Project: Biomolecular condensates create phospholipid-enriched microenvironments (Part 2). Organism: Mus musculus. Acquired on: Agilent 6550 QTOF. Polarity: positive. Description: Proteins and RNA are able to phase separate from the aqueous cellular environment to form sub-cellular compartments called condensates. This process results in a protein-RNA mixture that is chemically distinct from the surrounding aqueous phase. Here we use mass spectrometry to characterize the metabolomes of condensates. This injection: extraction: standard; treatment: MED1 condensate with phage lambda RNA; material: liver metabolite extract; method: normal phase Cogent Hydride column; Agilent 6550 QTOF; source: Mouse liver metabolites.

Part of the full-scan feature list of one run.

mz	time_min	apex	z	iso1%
786.6	9.06	2.2e5	1	45
864.6	9.06	5.1e4	1	50
560.1	9.08	2.0e5	1	18
380.1	9.08	1.2e5	-	-
233.1	9.08	6.1e4	-	-
264.1	9.10	1.1e6	1	10
234.1	9.10	1.4e5	-	-
756.6	9.11	1.1e5	1	47
302.0	9.11	6.6e4	-	-
758.6	9.13	9.5e5	1	46
190.1	9.13	2.1e5	-	-
836.5	9.13	1.8e5	1	50
130.1	9.13	9.2e4	-	-
631.1	9.13	4.1e4	-	-
280.1	9.15	2.4e5	1	12
148.1	9.15	1.5e5	-	-
262.1	9.15	1.1e5	-	-
282.1	9.18	7.4e4	-	-
732.6	9.18	4.3e4	1	45
134.0	9.21	2.8e5	-	-
180.1	9.21	1.8e5	-	-
88.0	9.21	8.6e4	-	-
148.1	9.21	5.4e4	-	-
332.1	9.23	4.0e4	-	-
205.1	9.25	6.2e4	-	-
317.1	9.25	3.9e4	-	-
131.1	9.26	8.6e4	-	-
348.1	9.28	1.8e5	1	16
231.1	9.28	8.3e4	-	-
118.1	9.30	2.3e6	1	5
72.1	9.30	3.7e5	1	5
368.1	9.30	7.1e4	-	-
59.1	9.30	5.5e4	-	-
174.1	9.31	3.9e4	-	-
355.0	9.33	1.3e5	1	13
357.0	9.33	7.2e4	1	25
359.0	9.33	4.8e4	1	31
251.1	9.35	2.6e5	1	11
378.1	9.35	5.4e4	-	-
321.1	9.38	1.2e5	1	15
470.1	9.41	2.0e6	1	18
114.1	9.41	4.3e5	1	5
220.1	9.41	4.2e5	1	9
310.1	9.43	2.6e5	1	14
292.1	9.43	6.9e4	-	-
206.1	9.43	3.6e4	-	-
349.0	9.45	5.7e5	1	14
351.0	9.45	2.4e5	1	16
697.0	9.45	5.7e4	1	33
641.1	9.45	4.0e4	-	-
261.1	9.46	8.7e4	-	-
699.0	9.46	5.0e4	1	33
306.1	9.49	4.1e4	-	-
371.1	9.53	1.8e5	1	17
89.1	9.53	5.9e4	-	-
366.1	9.58	1.2e5	-	-
159.1	9.58	4.7e4	-	-
177.1	9.58	3.6e4	-	-
224.1	9.59	4.3e4	-	-
120.1	9.61	9.0e5	1	5
102.1	9.61	1.2e5	-	-
74.1	9.61	6.6e4	-	-
307.1	9.69	2.3e7	-	-
385.1	9.69	2.4e5	1	17
174.1	9.69	1.7e5	-	-
261.1	9.73	9.0e4	-	-
203.1	9.73	8.8e4	-	-
201.1	9.73	3.7e4	-	-
309.1	9.74	7.2e5	-	-
365.2	9.74	5.7e4	-	-
291.1	9.76	2.0e5	-	-
345.1	9.78	7.3e5	1	13
615.2	9.78	3.0e5	1	24
308.1	9.79	9.8e6	1	12
329.1	9.79	1.2e6	1	12
179.0	9.79	5.5e4	-	-
322.1	9.79	4.2e4	-	-
386.1	9.84	3.8e4	-	-
263.1	9.88	1.0e5	-	-
210.1	9.89	2.0e5	-	-
290.3	9.89	1.5e5	1	18
118.1	9.89	6.0e4	-	-
259.1	9.91	4.2e4	-	-
315.1	9.93	2.9e5	1	12
130.1	9.93	2.6e5	1	11
331.1	9.93	2.4e5	1	12
205.1	9.93	1.7e5	-	-
84.0	9.93	1.1e5	-	-
293.1	9.94	8.4e6	-	-
148.1	9.94	1.9e6	1	6
295.1	9.94	1.6e5	-	-
102.1	9.94	6.4e4	-	-
249.1	9.97	3.9e5	1	12
306.1	9.97	4.3e4	-	-
176.1	9.99	6.9e4	-	-
106.0	9.99	3.5e4	-	-
314.1	10.02	4.2e5	-	-
330.1	10.02	2.5e5	-	-
370.1	10.06	1.1e5	-	-
292.1	10.07	2.1e7	-	-
159.1	10.07	1.1e5	-	-
246.1	10.07	1.0e5	-	-
349.1	10.09	1.0e6	1	3
188.1	10.09	2.3e5	-	-
186.1	10.09	8.0e4	-	-
350.1	10.11	1.5e5	1	35
118.1	10.12	5.1e4	-	-
234.1	10.14	1.6e5	-	-
636.1	10.14	9.7e4	-	-
90.1	10.16	5.7e5	1	4
217.1	10.16	4.2e5	1	11
44.0	10.16	2.0e5	-	-
345.0	10.16	7.6e4	-	-
345.1	10.16	4.5e4	-	-
346.0	10.17	2.2e5	1	12
637.1	10.17	1.3e5	-	-
252.1	10.19	3.7e4	-	-
638.1	10.22	1.6e5	1	24
143.1	10.29	8.6e4	-	-
127.1	10.30	2.9e5	-	-
247.1	10.36	1.3e5	-	-
607.2	10.39	6.4e5	1	37
315.1	10.39	2.7e5	-	-
899.2	10.39	7.5e4	-	-
84.0	10.45	3.8e4	-	-
147.1	10.47	6.4e5	1	6
130.1	10.47	3.0e5	-	-
385.1	10.49	5.1e4	-	-
320.1	10.49	3.9e4	-	-
233.1	10.52	6.8e4	-	-
664.1	10.54	5.0e5	1	25
332.6	10.54	9.4e4	-	-
189.1	10.57	2.7e5	1	10
568.3	10.57	1.2e5	1	33
187.1	10.57	1.1e5	-	-
162.1	10.57	6.3e4	-	-
159.1	10.59	4.5e4	-	-
131.1	10.59	3.6e4	-	-
307.1	10.60	4.5e6	1	11
217.1	10.60	5.5e4	-	-
118.1	10.60	4.5e4	-	-
371.1	10.62	1.3e5	1	19
331.1	10.62	1.1e5	-	-
544.3	10.64	1.5e5	1	31
602.3	10.64	5.0e4	-	-
222.1	10.64	3.6e4	-	-
235.1	10.65	2.1e5	-	-
180.1	10.65	5.8e4	-	-
426.4	10.65	3.9e4	-	-
524.4	10.67	4.2e5	1	28
198.1	10.67	7.6e4	-	-
522.4	10.70	1.3e5	1	27
230.1	10.72	4.6e5	1	11
234.1	10.72	2.3e5	-	-
520.3	10.77	1.1e5	1	29
496.3	10.82	2.2e5	1	28
624.1	10.85	5.1e4	-	-
116.1	10.87	1.1e5	-	-
916.2	10.87	4.5e4	-	-
274.3	10.93	7.1e4	-	-
296.1	10.97	8.5e4	-	-
293.1	11.02	2.4e7	1	22
160.1	11.02	4.4e5	1	7
623.1	11.10	3.6e5	1	23
915.2	11.10	1.8e5	1	33
331.0	11.12	1.5e5	-	-
857.2	11.12	8.0e4	-	-
235.1	11.13	8.0e6	1	8
217.1	11.13	6.0e4	-	-
185.2	11.18	7.0e4	-	-
153.1	11.18	4.0e4	-	-
316.2	11.20	4.0e4	-	-
132.1	11.21	1.7e6	1	5
222.1	11.23	3.7e4	-	-
348.1	11.26	7.7e5	1	12
139.1	11.28	1.1e5	-	-
141.1	11.30	5.3e4	-	-
235.2	11.31	5.9e5	1	15
104.1	11.31	3.4e5	-	-
189.1	11.31	2.1e5	-	-
171.1	11.31	7.2e4	-	-
254.2	11.31	7.1e4	-	-
233.1	11.31	6.1e4	-	-
307.1	11.33	2.4e6	1	12
292.1	11.33	2.7e5	-	-
249.1	11.40	1.3e6	1	11
240.2	11.40	7.5e4	-	-
125.1	11.40	5.8e4	-	-
143.1	11.41	7.3e4	-	-
187.1	11.43	5.4e6	1	7
210.1	11.48	5.9e5	1	11
125.1	11.48	1.5e5	-	-
127.1	11.50	6.2e4	-	-
201.1	11.50	6.1e4	-	-
157.1	11.50	5.9e4	-	-
122.1	11.51	3.9e5	1	6
226.2	11.51	3.4e5	1	16
613.2	11.53	3.4e5	1	23
352.1	11.53	3.0e5	1	13
60.1	11.53	1.1e5	-	-
